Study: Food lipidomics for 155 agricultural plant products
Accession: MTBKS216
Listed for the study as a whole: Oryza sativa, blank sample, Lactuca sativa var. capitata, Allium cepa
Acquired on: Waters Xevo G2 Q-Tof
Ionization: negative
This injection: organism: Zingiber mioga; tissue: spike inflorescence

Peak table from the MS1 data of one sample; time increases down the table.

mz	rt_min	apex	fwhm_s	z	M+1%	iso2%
176.8439	7.80	1.5e3	24	-	-	-
973.8054	7.80	4.1e3	4	1	68	27
100.9336	7.80	1.4e3	7	-	-	-
535.5418	7.84	2.3e3	3	-	-	-
999.8252	7.84	1.8e3	4	1	64	-
535.5488	7.85	2.5e3	3	1	47	-
561.5630	7.86	1.1e4	6	1	43	-
748.6156	7.86	3.7e3	5	1	54	17
158.9752	7.86	1.4e3	15	-	-	-
883.7761	7.88	1.1e3	7	-	-	-
587.5803	7.91	1.4e3	5	-	-	-
909.7910	7.92	2.6e3	5	1	65	26
671.4629	7.92	2.0e3	17	-	-	-
1117.8870	7.93	3.0e3	3	1	54	-
971.7922	7.98	1.5e3	4	-	-	-
180.8399	8.01	1.2e3	19	-	-	-
976.8283	8.05	2.1e3	5	1	42	-
965.7899	8.05	2.0e3	3	1	61	52
695.4673	8.05	1.2e3	4	-	-	-
975.8211	8.07	3.2e3	4	-	-	-
977.8342	8.07	1.2e3	3	1	23	-
671.4643	8.07	2.3e3	26	-	-	-
100.9343	8.07	1.7e3	6	-	-	-
109.0410	8.10	1.2e3	8	-	-	-
178.8426	8.12	1.9e3	25	-	-	-
158.9752	8.13	1.5e3	9	-	-	-
1001.8370	8.20	1.5e3	3	1	50	17
178.8427	8.24	1.8e3	7	-	-	-
695.4653	8.24	1.3e3	8	-	-	-
911.8052	8.30	4.4e3	6	1	75	24
695.4645	8.30	1.3e3	8	-	-	-
590.5956	8.31	3.4e3	7	-	-	-
672.4720	8.31	1.5e3	3	1	47	-
937.8190	8.32	5.0e3	6	1	69	23
589.5925	8.35	7.2e3	8	-	-	-
197.8076	8.37	1.2e3	13	-	-	-
176.8425	8.37	1.2e3	12	-	-	-
695.4597	8.37	1.2e3	4	1	33	-
158.9756	8.38	1.4e3	9	-	-	-
176.8440	8.39	1.3e3	10	-	-	-
180.8388	8.40	1.2e3	2	-	-	-
695.4706	8.49	1.3e3	5	1	51	-
893.7959	8.50	1.6e3	6	1	54	-
1029.8718	8.57	2.3e3	5	1	80	-
1020.8497	8.57	1.4e3	4	1	71	-
671.4671	8.59	2.2e3	33	-	-	-
1019.8433	8.59	1.7e3	4	-	-	-
829.7094	8.61	2.3e3	5	1	68	-
695.4657	8.62	1.4e3	12	-	-	-
913.8274	8.65	1.2e3	9	-	-	-
939.8390	8.72	9.2e3	6	1	67	24
965.8535	8.74	7.4e3	5	1	57	25
618.6301	8.81	1.9e3	7	-	-	-
617.6244	8.83	3.2e3	9	-	-	-
1032.8881	8.83	1.2e3	4	-	-	-
197.8083	8.84	1.3e3	12	-	-	-
1021.8524	8.85	1.3e3	6	1	65	-
618.6210	8.87	1.3e3	3	-	-	-
895.8106	8.90	1.9e3	5	1	78	-
896.8215	8.93	1.2e3	5	1	58	-
695.4580	8.95	1.5e3	1	-	-	-
921.8320	8.95	2.4e3	6	1	65	-
1047.8733	8.98	1.2e3	7	-	-	-
1057.9027	8.98	2.5e3	4	1	73	27
195.8098	9.03	1.3e3	2	-	-	-
178.8399	9.07	2.2e3	7	-	-	-
100.9324	9.12	1.5e3	3	-	-	-
967.8717	9.15	8.4e3	7	1	68	-
993.8845	9.16	3.6e3	7	-	-	-
993.8924	9.20	3.4e3	7	1	60	-
865.6836	9.21	1.2e3	2	-	-	-
829.7101	9.23	4.5e3	5	1	71	33
1059.9188	9.26	1.3e3	6	-	-	-
176.8431	9.27	1.5e3	17	-	-	-
1060.9258	9.30	1.3e3	4	-	-	-
299.2000	9.31	1.4e3	4	-	-	-
923.8459	9.36	3.4e3	6	1	81	28
924.8451	9.36	2.7e3	5	1	34	-
949.8590	9.39	2.5e3	5	1	55	-
671.4747	9.45	1.2e3	1	-	-	-
180.8366	9.46	1.1e3	2	-	-	-
176.8450	9.50	2.0e3	4	-	-	-
100.9333	9.54	1.6e3	15	-	-	-
671.4658	9.55	1.4e3	7	1	58	-
180.8405	9.59	1.5e3	3	-	-	-
995.9043	9.60	3.4e3	5	1	67	31
995.8961	9.62	2.5e3	3	-	-	-
1021.9155	9.62	1.2e3	4	1	58	-
671.4673	9.64	1.5e3	21	-	-	-
158.9761	9.65	1.3e3	15	-	-	-
178.8421	9.73	2.9e3	115	-	-	-
180.8391	9.76	1.3e3	16	-	-	-
695.4667	9.83	1.2e3	3	-	-	-
951.8772	9.84	1.9e3	6	-	-	-
158.9751	9.88	1.7e3	2	-	-	-
176.8456	9.90	1.3e3	2	-	-	-
671.4655	10.07	1.5e3	9	-	-	-
158.9754	10.10	1.6e3	8	1	20	-
100.9345	10.19	1.5e3	4	-	-	-
671.4635	10.25	1.2e3	17	-	-	-
180.8402	10.48	1.3e3	21	-	-	-
176.8450	10.50	1.2e3	2	-	-	-
176.8418	10.53	1.5e3	4	-	-	-
176.8453	10.55	1.3e3	2	-	-	-
671.4670	10.60	1.3e3	16	-	-	-
100.9328	10.65	1.5e3	5	-	-	-
176.8445	10.69	1.7e3	11	-	-	-
100.9337	10.71	1.3e3	4	-	-	-
299.2028	10.73	1.2e3	12	1	28	-
671.4623	10.74	1.5e3	5	-	-	-
180.8426	10.84	1.4e3	2	-	-	-
158.9764	10.86	1.4e3	9	-	-	-
176.8445	10.87	1.8e3	29	-	-	-
100.9334	10.95	1.4e3	5	-	-	-
158.9749	11.00	1.5e3	3	-	-	-
671.4740	11.03	1.2e3	3	-	-	-
180.8409	11.05	1.3e3	11	-	-	-
158.9762	11.15	1.5e3	6	-	-	-
176.8430	11.28	1.5e3	4	-	-	-
100.9344	11.32	1.3e3	14	-	-	-
671.4636	11.40	1.3e3	12	-	-	-
109.0400	11.43	1.4e3	3	-	-	-
158.9746	11.44	1.2e3	3	-	-	-
158.9785	11.47	1.4e3	3	-	-	-
671.4679	11.49	1.5e3	5	-	-	-
180.8408	11.51	1.3e3	19	-	-	-
178.8427	11.51	3.1e3	61	-	-	-
176.8448	11.54	1.7e3	21	-	-	-
671.4657	11.94	1.3e3	12	-	-	-
180.8406	12.15	1.6e3	17	-	-	-
671.4695	12.27	1.1e3	5	-	-	-
158.9758	12.29	1.3e3	6	1	11	-
176.8435	12.34	2.0e3	17	-	-	-
176.8441	12.42	1.6e3	8	-	-	-
671.4641	12.54	1.2e3	11	-	-	-
176.8424	12.56	1.2e3	1	-	-	-
671.4679	12.57	1.4e3	1	-	-	-
180.8382	12.60	1.9e3	6	-	-	-
178.8402	12.65	2.3e3	4	-	-	-
671.4656	12.69	2.2e3	15	-	-	-
695.4676	12.70	1.4e3	7	-	-	-
100.9322	12.71	1.5e3	3	-	-	-
180.8407	12.73	1.2e3	2	-	-	-
695.4724	12.79	1.2e3	5	1	50	-
695.4634	12.84	1.2e3	8	-	-	-
176.8430	12.98	2.0e3	37	-	-	-
180.8389	13.03	1.6e3	24	-	-	-
178.8419	13.06	3.2e3	42	-	-	-
174.9577	13.12	1.3e3	3	-	-	-
180.8402	13.22	1.2e3	6	-	-	-
324.7099	13.44	1.2e3	2	-	-	-
176.8424	13.46	1.1e3	4	-	-	-
176.8441	13.79	1.6e3	14	-	-	-
219.8451	14.16	1.3e3	7	-	-	-
176.8432	14.18	1.7e3	20	-	-	-
176.8447	14.27	1.4e3	4	-	-	-
176.8429	14.32	1.4e3	5	-	-	-
178.8428	14.32	1.8e3	9	-	-	-
341.0469	14.37	1.2e3	3	-	-	-
176.8417	14.42	1.4e3	4	-	-	-
